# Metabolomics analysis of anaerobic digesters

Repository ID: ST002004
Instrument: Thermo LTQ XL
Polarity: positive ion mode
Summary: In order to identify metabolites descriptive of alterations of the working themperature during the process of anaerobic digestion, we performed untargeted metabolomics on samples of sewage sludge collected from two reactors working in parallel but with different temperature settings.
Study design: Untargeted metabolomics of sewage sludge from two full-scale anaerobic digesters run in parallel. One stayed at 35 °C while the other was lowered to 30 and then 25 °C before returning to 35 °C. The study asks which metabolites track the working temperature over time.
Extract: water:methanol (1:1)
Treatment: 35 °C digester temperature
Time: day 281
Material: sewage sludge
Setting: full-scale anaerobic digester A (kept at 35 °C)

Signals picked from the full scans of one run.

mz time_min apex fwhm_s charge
274.268 6.34 1.8e5 12 -
274.265 6.34 1.8e5 10 1
200.023 6.34 8.6e3 32 -
230.248 6.35 6.8e4 16 1
275.271 6.35 6.7e4 13 -
274.296 6.37 4.0e4 16 -
256.258 6.37 1.3e4 18 -
277.281 6.37 8.1e3 12 -
101.071 6.38 3.8e5 4 -
368.425 6.38 6.9e4 10 1
104.992 6.38 1.5e4 14 -
274.326 6.38 1.3e4 14 -
318.279 6.40 2.7e4 5 -
274.241 6.40 2.1e4 16 -
340.394 6.40 1.1e4 8 -
113.153 6.40 7.7e3 14 -
284.098 6.41 4.6e4 33 -
274.208 6.41 2.9e4 31 -
438.379 6.43 8.6e3 13 -
194.607 6.43 8.5e3 36 -
330.311 6.44 3.4e4 12 -
274.339 6.44 2.8e4 29 -
275.286 6.44 2.3e4 21 -
523.302 6.44 9.6e3 19 -
274.267 6.46 2.0e5 18 -
272.258 6.46 9.8e4 13 1
96.921 6.46 1.4e4 26 -
260.258 6.47 1.7e4 18 -
536.327 6.49 9.6e3 33 -
275.271 6.50 3.2e4 14 -
165.113 6.50 2.7e4 16 -
318.306 6.50 2.4e4 13 -
259.246 6.50 1.7e4 13 -
312.362 6.50 1.6e4 11 -
310.347 6.50 1.2e4 5 -
518.316 6.50 1.0e4 21 -
354.337 6.50 7.7e3 6 -
79.989 6.52 2.5e5 26 -
274.262 6.52 5.7e4 8 -
274.290 6.52 2.6e4 20 -
268.097 6.52 1.2e4 8 -
60.044 6.53 3.2e5 12 -
287.116 6.53 3.8e4 11 -
331.340 6.53 8.3e3 6 -
246.243 6.55 1.9e5 19 1
316.296 6.55 1.0e4 11 -
274.317 6.55 9.5e3 9 -
258.243 6.56 7.1e4 12 -
342.212 6.56 9.1e3 9 -
111.066 6.58 9.0e3 51 -
258.279 6.59 4.5e4 11 -
284.331 6.59 3.0e4 10 1
69.044 6.59 2.2e4 18 -
318.293 6.59 1.4e4 14 -
102.074 6.59 1.0e4 11 -
60.044 6.61 3.1e5 9 -
362.326 6.61 4.9e4 20 1
102.074 6.61 1.4e4 17 -
378.322 6.61 9.2e3 28 -
325.072 6.61 7.5e3 17 -
556.405 6.62 1.3e4 5 -
463.303 6.62 8.9e3 26 -
101.072 6.62 7.5e3 5 -
320.294 6.64 1.7e4 14 -
358.368 6.65 1.9e4 25 -
325.227 6.67 1.6e4 8 -
242.284 6.68 1.0e5 39 1
165.109 6.68 3.1e4 16 -
429.318 6.68 2.1e4 23 -
393.247 6.68 1.3e4 18 -
453.343 6.68 9.2e3 7 -
409.221 6.68 8.8e3 12 -
195.122 6.68 8.7e3 10 -
564.358 6.70 5.0e4 11 1
371.265 6.70 1.6e4 18 -
314.269 6.70 9.9e3 20 -
585.287 6.71 1.6e4 14 -
214.253 6.73 2.7e4 11 -
228.268 6.73 2.4e4 9 -
275.271 6.73 1.2e4 5 -
526.430 6.74 9.0e3 24 -
112.896 6.76 1.8e4 14 -
459.351 6.76 8.6e3 21 -
218.211 6.77 1.1e5 14 1
330.336 6.77 4.0e4 23 -
274.263 6.77 1.2e4 10 -
399.357 6.77 7.5e3 8 -
123.091 6.79 1.8e5 21 -
274.269 6.79 6.6e4 7 1
176.139 6.79 2.4e4 25 -
264.196 6.79 8.8e3 9 -
288.289 6.79 8.8e3 9 -
60.044 6.80 3.4e5 8 -
79.989 6.80 3.1e5 14 -
243.287 6.80 1.4e4 24 -
278.211 6.80 1.1e4 12 -
79.029 6.80 9.2e3 8 -
287.116 6.82 4.8e4 26 -
356.352 6.82 2.3e4 23 -
328.321 6.82 2.2e4 35 -
117.113 6.82 1.4e4 18 -
165.109 6.83 4.1e4 20 -
114.091 6.83 1.6e4 31 -
547.402 6.83 8.7e3 8 -
200.237 6.85 1.5e5 7 1
262.201 6.85 1.1e4 30 -
69.044 6.86 1.5e4 12 -
111.066 6.86 9.0e3 18 -
331.340 6.86 8.6e3 18 -
246.206 6.88 1.2e5 27 -
164.106 6.89 1.5e4 14 -
164.115 6.89 9.2e3 7 -
118.086 6.91 4.9e4 28 -
186.221 6.92 1.8e5 8 1
247.209 6.94 1.8e4 29 -
324.277 6.94 1.5e4 5 -
79.989 6.95 3.0e5 5 -
102.074 6.95 1.9e4 18 -
274.267 6.95 1.4e4 6 -
244.227 6.95 8.8e3 13 -
288.300 6.95 8.6e3 6 -
120.966 6.95 8.5e3 7 -
81.988 6.97 1.8e4 9 -
113.071 6.97 8.5e3 14 -
230.253 6.98 7.0e4 10 -
230.231 6.98 1.2e4 10 -
230.228 6.98 9.9e3 13 -
326.067 6.98 8.2e3 18 -
118.086 7.00 2.9e4 11 -
503.376 7.00 1.2e4 34 -
372.347 7.01 1.3e4 34 -
629.314 7.01 1.3e4 20 -
198.212 7.01 7.5e3 5 -
79.989 7.03 2.9e5 4 -
526.430 7.03 8.9e3 10 -
286.106 7.03 7.6e3 7 -
608.384 7.04 3.4e4 19 -
562.342 7.04 1.0e4 23 -
580.353 7.04 1.0e4 31 -
82.052 7.04 7.6e3 15 -
337.126 7.07 1.6e4 27 -
334.295 7.09 2.4e4 8 -
164.106 7.09 1.7e4 24 -
609.388 7.09 1.5e4 22 -
316.196 7.09 1.1e4 22 -
217.104 7.09 7.9e3 8 -
202.216 7.10 3.1e4 7 -
321.152 7.10 1.5e4 14 -
260.222 7.10 8.1e3 8 -
303.308 7.10 7.5e3 8 -
289.285 7.12 3.3e4 6 -
303.141 7.12 1.0e4 17 -
438.379 7.12 9.3e3 34 -
302.269 7.13 1.6e4 11 -
130.159 7.15 1.9e5 25 -
298.186 7.15 5.2e4 26 -
114.893 7.15 9.5e3 22 -
60.044 7.16 3.8e5 21 -
590.425 7.16 1.6e4 13 -
398.002 7.16 1.1e4 72 -
419.276 7.16 1.1e4 25 -
199.180 7.16 1.1e4 9 -
228.232 7.18 7.8e3 18 -
319.115 7.19 6.3e4 29 -
286.273 7.19 1.6e4 15 -
207.159 7.19 7.5e3 15 -
165.109 7.21 4.2e4 9 -
81.044 7.21 1.2e4 32 -
361.342 7.21 7.8e3 7 -
394.352 7.22 9.3e3 6 -
123.091 7.24 2.9e5 26 -
346.331 7.24 1.2e4 8 -
463.302 7.24 1.0e4 16 -
286.107 7.24 9.8e3 14 -
359.728 7.24 8.5e3 8 -
679.489 7.25 1.1e4 8 -
345.188 7.25 9.4e3 22 -
288.253 7.27 1.5e5 31 -
287.116 7.27 6.4e4 17 1
164.105 7.27 1.4e4 19 -
438.378 7.27 1.2e4 23 -
653.414 7.27 9.3e3 18 -
719.462 7.28 2.1e4 24 -
320.118 7.30 1.2e4 22 -
780.454 7.30 9.9e3 24 -
172.152 7.30 8.7e3 9 -
652.411 7.31 3.2e4 14 -
174.185 7.31 1.2e4 8 -
299.189 7.31 9.5e3 8 -
265.154 7.33 1.3e4 14 -
624.379 7.33 1.2e4 28 -
360.737 7.34 1.9e4 19 -
755.431 7.34 1.5e4 16 -
459.350 7.34 1.1e4 14 -
250.180 7.36 1.3e4 12 -
737.565 7.37 1.3e5 42 -
279.170 7.37 2.7e4 17 -
673.340 7.37 1.5e4 11 -
717.467 7.39 3.5e5 24 1
340.259 7.39 8.3e4 10 2
